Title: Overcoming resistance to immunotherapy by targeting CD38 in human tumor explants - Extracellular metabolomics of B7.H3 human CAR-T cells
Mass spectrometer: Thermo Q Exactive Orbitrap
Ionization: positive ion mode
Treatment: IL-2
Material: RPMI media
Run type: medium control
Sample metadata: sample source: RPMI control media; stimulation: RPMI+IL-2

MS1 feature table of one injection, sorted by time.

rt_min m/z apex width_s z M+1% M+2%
14.97 147.077 1.4e6 109 1 7 -
14.99 228.196 8.2e5 193 - - -
14.99 272.113 6.6e5 193 1 19 -
14.99 279.159 2.4e5 194 - - -
14.99 169.134 2.4e5 199 - - -
15.01 130.050 1.1e6 146 - - -
15.03 110.071 4.7e5 171 - - -
15.10 175.113 5.3e5 17 - - -
15.12 157.080 2.6e5 168 - - -
15.22 118.065 2.9e5 181 - - -
15.26 146.981 2.3e5 185 - - -
15.28 152.047 6.5e5 194 - - -
15.36 190.108 9.0e5 169 - - -
15.36 168.139 5.3e5 191 - - -
15.38 114.092 2.1e6 142 - - -
15.38 74.097 6.3e5 204 - - -
15.38 202.180 5.1e5 221 - - -
15.40 240.142 2.4e5 182 - - -
15.42 262.888 4.5e5 20 - - -
15.44 119.082 4.6e5 36 - - -
15.44 175.113 3.3e5 12 - - -
15.44 290.269 2.6e5 189 - - -
15.46 257.933 1.0e6 18 - - -
15.48 284.197 4.1e5 148 - - -
15.48 166.071 3.8e5 127 - - -
15.48 284.870 3.4e5 20 - - -
15.56 83.060 1.6e6 175 - - -
15.56 88.076 1.2e6 194 - - -
15.56 144.982 5.0e5 198 - - -
15.56 133.105 4.9e5 172 - - -
15.56 120.066 4.5e5 174 - - -
15.56 172.116 3.3e5 191 - - -
15.56 187.144 3.2e5 194 - - -
15.56 123.055 2.8e5 198 - - -
15.58 234.918 2.6e5 5 - - -
15.70 175.112 3.5e5 33 - - -
15.91 172.133 2.9e6 188 1 10 -
15.91 104.071 2.5e6 165 1 5 -
15.91 146.081 2.0e6 311 - - -
15.91 130.159 1.9e6 168 - - -
15.91 239.139 1.5e6 191 - - -
15.91 158.154 5.4e5 210 1 13 -
15.91 109.101 4.4e5 191 - - -
15.91 155.107 3.6e5 192 - - -
15.91 206.114 3.5e5 20 - - -
15.91 149.071 3.2e5 192 - - -
15.91 171.149 2.9e5 195 - - -
15.91 226.180 2.4e5 178 - - -
15.93 367.183 1.4e6 74 1 15 -
15.93 170.118 2.9e5 180 - - -
16.11 128.107 4.2e5 192 - - -
16.27 151.601 1.2e6 21 2 12 -
16.33 194.118 5.7e5 224 - - -
16.33 322.910 3.2e5 174 - - -
16.39 241.155 3.2e5 185 - - -
16.39 276.196 2.4e5 185 - - -
16.45 176.103 2.9e5 25 - - -
16.47 261.121 3.7e5 156 - - -
16.53 400.888 2.4e5 159 - - -
16.55 304.900 2.4e5 174 - - -
16.59 291.127 4.3e5 153 - - -
16.76 351.938 2.8e5 155 - - -
16.78 176.092 7.0e5 193 - - -
16.82 128.071 2.1e6 59 - - -
16.86 163.072 1.2e6 25 1 6 3
16.86 301.147 3.1e5 162 - - -
17.18 143.040 1.0e6 177 - - -
17.18 374.904 3.7e5 89 - - -
17.18 244.933 2.4e5 174 - - -
17.20 197.017 2.7e5 178 - - -
17.24 119.040 2.5e5 155 - - -
17.34 296.926 2.3e5 44 - - -
17.38 135.077 4.8e5 19 - - -
17.42 263.146 2.1e6 19 1 9 -
17.42 544.247 9.9e5 18 1 23 -
17.44 194.115 1.2e6 12 - - -
17.44 526.236 1.2e6 31 1 25 -
17.44 300.645 1.2e6 192 1 9 -
17.44 250.178 3.1e5 14 - - -
17.50 234.077 1.7e6 48 - - -
17.50 140.972 6.1e5 14 - - -
17.50 600.284 6.1e5 36 1 21 -
17.50 180.964 5.2e5 24 - - -
17.52 130.958 2.2e6 6 - - -
17.52 290.884 2.7e5 22 - - -
17.57 583.277 7.6e5 22 - - -
17.57 200.201 2.7e5 202 - - -
17.59 164.930 2.4e5 59 - - -
17.61 128.936 7.9e5 8 - - -
17.61 168.953 4.3e5 7 - - -
17.63 358.918 1.0e6 30 - - -
17.63 128.937 8.2e5 19 - - -
17.63 926.785 6.5e5 24 - - -
17.63 250.892 3.0e5 26 - - -
17.63 398.841 3.0e5 8 - - -
17.63 413.266 2.5e5 10 - - -
17.63 128.979 2.5e5 9 - - -
17.65 403.886 1.3e6 27 - - -
17.65 729.793 1.3e6 19 - - -
17.65 128.969 9.3e5 14 - - -
17.65 426.869 8.7e5 21 - - -
17.65 317.916 7.1e5 27 - - -
17.65 638.797 5.8e5 22 - - -
17.65 765.741 5.7e5 6 - - -
17.65 781.303 5.7e5 19 - - -
17.65 186.957 5.3e5 21 - - -
17.65 865.286 5.1e5 18 - - -
17.65 889.746 3.5e5 18 - - -
17.65 302.905 3.4e5 13 - - -
17.65 72.758 3.3e5 26 - - -
17.65 209.942 2.5e5 11 - - -
17.67 128.916 1.4e6 18 - - -
17.67 541.821 1.2e6 23 - - -
17.67 917.768 1.2e6 18 - - -
17.67 319.903 1.1e6 29 - - -
17.67 612.838 1.0e6 21 - - -
17.67 866.726 9.0e5 22 - - -
17.67 212.033 8.6e5 31 - - -
17.67 169.980 7.5e5 30 - - -
17.67 751.774 6.8e5 8 - - -
17.67 488.869 6.3e5 26 - - -
17.67 423.880 4.3e5 23 - - -
17.67 252.921 3.7e5 9 - - -
17.67 381.904 3.7e5 28 - - -
17.67 686.330 3.5e5 18 - - -
17.67 70.316 3.3e5 25 - - -
17.69 128.992 1.9e6 16 - - -
17.69 718.803 1.6e6 21 - - -
17.69 895.785 1.5e6 19 - - -
17.69 910.722 1.2e6 19 - - -
17.69 128.944 8.1e5 22 - - -
17.69 466.842 7.8e5 22 - - -
17.69 948.766 7.2e5 23 - - -
17.69 897.757 7.0e5 21 - - -
17.69 824.765 6.7e5 23 - - -
17.69 248.931 5.0e5 25 - - -
17.69 235.013 4.3e5 30 - - -
17.69 442.901 4.2e5 29 - - -
17.69 739.313 4.2e5 23 - - -
17.69 634.849 3.5e5 25 - - -
17.69 292.876 3.5e5 22 - - -
17.69 360.897 3.2e5 18 - - -
17.71 742.757 2.9e6 23 - - -
17.71 833.785 2.0e6 17 - - -
17.71 665.821 1.5e6 18 - - -
17.71 509.851 1.3e6 18 - - -
17.71 950.739 1.2e6 22 - - -
17.71 634.820 1.1e6 18 - - -
17.71 561.829 1.0e6 22 - - -
17.71 102.974 9.0e5 21 - - -
17.71 519.839 8.8e5 14 - - -
17.71 645.811 8.8e5 9 - - -
17.71 550.839 8.5e5 17 - - -
17.71 594.834 6.0e5 16 - - -
17.71 817.720 5.2e5 8 - - -
17.71 979.768 4.9e5 10 - - -
17.71 660.779 4.4e5 24 - - -
17.71 708.312 4.3e5 13 - - -
17.71 77.642 3.1e5 16 - - -
17.71 73.196 3.1e5 23 - - -
17.71 85.219 2.8e5 26 - - -
17.73 778.830 2.3e6 24 - - -
17.73 769.812 2.0e6 21 - - -
17.73 811.803 1.8e6 19 - - -
17.73 875.776 1.8e6 17 - - -
17.73 464.859 1.7e6 25 - - -
17.73 727.821 1.7e6 21 - - -
17.73 932.704 1.6e6 21 - - -
17.73 749.802 1.6e6 22 - - -
17.73 866.759 1.4e6 18 1 34 -
17.73 643.839 1.3e6 23 - - -
17.73 990.758 1.2e6 15 - - -
17.73 813.776 1.2e6 21 - - -
17.73 758.820 1.2e6 11 - - -
17.73 954.686 1.2e6 21 - - -
17.73 583.811 9.6e5 8 - - -
17.73 862.811 8.7e5 22 - - -
17.73 656.802 8.4e5 21 - - -
17.73 320.904 6.6e5 29 - - -
17.73 896.286 6.5e5 8 - - -
17.73 907.276 4.6e5 23 - - -
17.73 209.973 4.5e5 17 - - -
17.73 407.189 4.1e5 31 - - -
17.73 497.856 3.9e5 26 - - -
17.73 77.643 3.7e5 17 - - -
17.73 73.196 3.6e5 23 - - -
17.73 75.200 3.4e5 24 - - -
17.73 463.874 3.4e5 10 - - -
17.73 728.323 3.3e5 29 - - -
17.73 91.420 3.2e5 21 - - -
17.73 91.421 3.1e5 21 - - -
17.73 86.974 3.0e5 10 - - -
17.73 127.969 2.3e5 15 - - -
17.75 853.794 2.2e6 15 1 22 -
17.75 448.851 1.8e6 25 - - -
17.75 685.829 1.3e6 24 - - -
17.75 601.848 9.2e5 16 - - -
17.75 667.793 8.0e5 19 - - -
17.75 740.784 7.8e5 22 - - -
17.75 674.838 7.6e5 19 - - -
17.75 946.793 7.5e5 22 - - -
17.75 572.806 6.1e5 23 - - -
17.75 762.765 5.5e5 17 - - -
17.75 504.850 5.4e5 23 - - -
17.75 718.833 4.7e5 26 - - -
17.75 466.857 3.5e5 19 - - -
17.75 773.756 2.9e5 7 - - -
17.75 70.315 2.7e5 26 - - -
17.75 88.978 2.6e5 10 - - -
17.76 610.865 2.4e6 26 - - -
17.76 968.777 2.3e6 24 1 23 -
17.76 696.821 1.8e6 16 - - -
17.76 791.794 1.7e6 22 - - -
17.76 581.839 1.2e6 22 - - -
17.76 623.829 1.2e6 21 - - -
17.76 404.887 9.2e5 24 - - -
17.76 637.796 9.0e5 23 - - -
17.76 128.967 6.8e5 13 - - -
17.76 959.757 5.3e5 16 - - -
17.76 784.779 3.3e5 21 - - -
17.76 79.647 3.2e5 19 - - -
17.76 91.736 2.6e5 30 - - -
17.76 79.646 2.5e5 19 - - -
17.78 694.848 2.7e6 25 1 16 -
17.78 105.042 1.5e6 26 - - -
17.78 802.785 1.2e6 19 - - -
17.78 234.927 1.1e6 17 - - -
17.78 539.848 8.8e5 22 - - -
17.78 170.950 7.6e5 29 - - -
17.78 106.972 6.9e5 26 - - -
17.78 104.008 4.5e5 27 - - -
17.78 75.201 3.7e5 25 - - -
17.78 822.742 3.7e5 19 - - -
17.78 413.860 3.6e5 8 - - -
17.78 590.856 3.5e5 15 - - -
17.78 442.876 3.4e5 30 - - -
17.78 82.089 2.8e5 19 - - -
17.80 234.930 1.5e6 25 - - -
17.80 274.936 1.2e6 32 - - -
17.80 842.803 1.1e6 18 - - -
17.80 687.802 1.0e6 22 - - -
17.80 848.720 8.8e5 22 - - -
17.80 907.779 8.5e5 21 - - -
17.80 678.771 6.5e5 13 - - -
17.80 359.896 6.0e5 23 - - -
17.80 770.313 5.3e5 19 - - -
17.80 142.967 4.9e5 29 - - -
17.80 815.747 4.7e5 16 - - -
17.80 275.031 4.4e5 30 - - -
17.80 72.757 3.6e5 24 - - -
17.80 70.753 3.4e5 22 - - -
17.80 70.754 3.3e5 27 - - -
17.80 421.870 3.1e5 17 - - -
17.82 707.812 1.7e6 19 - - -
17.82 771.784 1.3e6 17 - - -
17.82 605.792 1.2e6 21 - - -
17.82 603.820 1.2e6 21 - - -
17.82 625.787 1.0e6 17 - - -
17.82 717.832 1.0e6 21 - - -
17.82 886.765 8.6e5 21 - - -
17.82 937.776 8.4e5 19 - - -
17.82 499.829 7.8e5 27 - - -
17.82 128.965 7.4e5 16 - - -
17.82 812.305 6.8e5 17 - - -
17.82 380.849 6.5e5 26 - - -
17.82 939.749 6.0e5 16 - - -
17.82 477.846 5.7e5 18 - - -
17.82 854.294 5.7e5 19 - - -
17.82 885.796 5.7e5 24 - - -
17.82 697.322 5.7e5 16 - - -
17.82 877.747 5.2e5 21 - - -
17.82 510.852 5.1e5 23 - - -
17.82 435.856 5.1e5 17 - - -
17.82 784.738 4.9e5 13 - - -
17.82 528.856 4.8e5 19 - - -
17.82 234.821 4.1e5 29 - - -
17.82 750.303 3.9e5 22 - - -
17.82 677.312 3.8e5 17 - - -
17.82 846.749 3.1e5 6 - - -
17.82 86.974 2.4e5 7 - - -
17.84 447.850 2.8e6 26 - - -
17.84 928.759 2.8e6 22 1 18 -
17.84 382.879 2.0e6 26 - - -
17.84 780.803 1.9e6 22 - - -
17.84 274.898 1.4e6 27 - - -
17.84 488.843 1.0e6 21 - - -
17.84 855.766 8.0e5 22 - - -
17.84 659.778 7.7e5 23 - - -
17.84 594.805 7.3e5 22 - - -
17.84 888.740 7.0e5 21 - - -
17.84 526.832 6.7e5 23 - - -
17.84 532.834 6.1e5 22 - - -
17.84 357.909 5.5e5 14 - - -
17.84 823.295 4.9e5 25 - - -
17.84 678.814 4.8e5 26 - - -
17.86 864.785 1.8e6 18 - - -
17.86 870.702 9.9e5 24 - - -
17.86 709.783 7.9e5 15 - - -
17.86 292.921 7.4e5 13 - - -
17.86 783.778 7.3e5 21 - - -
17.86 731.753 6.4e5 9 - - -
17.86 835.757 5.5e5 18 - - -
17.86 466.887 5.0e5 27 - - -
17.86 845.275 4.9e5 13 - - -
17.86 876.277 4.2e5 18 - - -
17.86 77.643 3.2e5 8 - - -
17.86 316.907 3.0e5 14 - - -
17.86 275.034 2.9e5 11 - - -
17.88 593.833 1.0e6 26 - - -
17.88 711.756 7.5e5 15 - - -
17.88 297.922 5.6e5 26 - - -
17.88 302.905 4.9e5 9 - - -
17.90 128.914 1.8e6 27 - - -
17.90 169.950 9.8e5 33 - - -
17.90 801.815 7.4e5 24 - - -
17.90 793.766 6.7e5 24 - - -
17.90 834.287 5.2e5 19 - - -
17.90 792.295 4.9e5 17 - - -
17.90 908.746 4.8e5 23 - - -
17.92 234.908 1.3e6 15 - - -
17.92 168.939 5.4e5 13 - - -
17.92 111.055 2.6e5 20 - - -
17.94 128.961 1.3e6 33 - - -
17.96 128.939 6.1e5 30 - - -
17.96 168.953 4.0e5 7 - - -
17.96 81.045 2.7e5 11 - - -
17.97 78.956 7.8e5 6 - - -
17.97 234.824 3.2e5 9 - - -
17.97 84.911 2.3e5 7 - - -
17.99 128.993 1.5e6 14 - - -
17.99 544.247 5.1e5 10 - - -
18.01 128.973 5.5e5 34 - - -
18.01 777.798 2.3e5 6 - - -
18.03 838.766 3.8e5 13 - - -
18.03 758.729 3.7e5 7 - - -
18.03 788.788 2.3e5 6 - - -
18.05 652.767 8.2e5 9 - - -
18.05 732.804 7.1e5 10 - - -
18.05 798.749 5.7e5 7 - - -
18.05 900.768 3.6e5 9 - - -
18.05 776.766 3.5e5 10 - - -
18.05 714.740 2.3e5 7 - - -
18.07 568.785 2.6e6 9 - - -
18.07 524.821 1.7e6 9 - - -
18.07 586.822 1.5e6 9 - - -
18.07 546.804 1.3e6 8 - - -
18.07 608.777 1.2e6 8 - - -
18.07 608.803 1.2e6 10 - - -
18.07 670.804 1.1e6 10 - - -
18.07 630.785 1.1e6 8 - - -
18.07 692.785 9.4e5 10 - - -
18.07 648.822 9.0e5 10 - - -
18.07 674.748 8.7e5 9 - - -
18.07 714.767 8.2e5 9 - - -
18.07 374.866 7.1e5 11 - - -
18.07 736.749 5.8e5 7 - - -
18.07 754.785 5.2e5 7 - - -
18.07 816.786 4.4e5 9 - - -
18.07 780.713 3.7e5 6 - - -
18.07 820.731 3.6e5 9 - - -
18.07 922.750 3.5e5 9 - - -
18.07 854.739 2.5e5 10 - - -
18.09 480.857 1.4e6 9 - - -
18.09 502.839 1.4e6 10 - - -
18.09 330.877 1.2e6 10 - - -
18.09 564.840 9.7e5 9 - - -
18.09 436.841 8.0e5 9 - - -
18.09 730.741 4.9e5 8 - - -
18.09 710.821 4.7e5 9 - - -
18.09 140.972 4.0e5 28 - - -
18.09 624.750 3.8e5 9 - - -
18.11 224.913 2.3e6 13 - - -
18.11 268.902 1.9e6 13 - - -
18.11 584.759 1.2e6 8 - - -
18.11 542.858 1.0e6 11 - - -
18.11 144.921 7.7e5 5 - - -
18.11 624.776 6.0e5 9 - - -
18.11 646.759 5.6e5 8 - - -
18.11 708.759 5.2e5 7 - - -
18.11 668.741 4.7e5 7 - - -
18.11 690.722 4.5e5 6 - - -
18.11 748.777 4.3e5 9 - - -
18.11 452.816 3.1e5 7 - - -
18.11 144.881 2.7e5 13 - - -
18.11 79.990 2.3e5 19 - - -
18.13 478.795 2.6e6 10 1 8 14
18.13 312.892 1.3e6 13 - - -
18.13 540.796 6.6e5 9 - - -
18.13 562.777 6.1e5 9 - - -
18.13 686.777 5.3e5 9 - - -
18.13 770.760 3.0e5 9 - - -
18.13 626.839 2.8e5 8 - - -
18.15 518.787 1.3e6 9 - - -
18.15 456.813 1.0e6 10 - - -
18.15 518.813 8.0e5 10 - - -
18.15 558.831 7.4e5 9 - - -
18.15 228.910 7.4e5 13 - - -
18.15 602.796 5.6e5 10 - - -
18.15 580.813 4.8e5 10 - - -
18.15 664.795 4.3e5 13 - - -
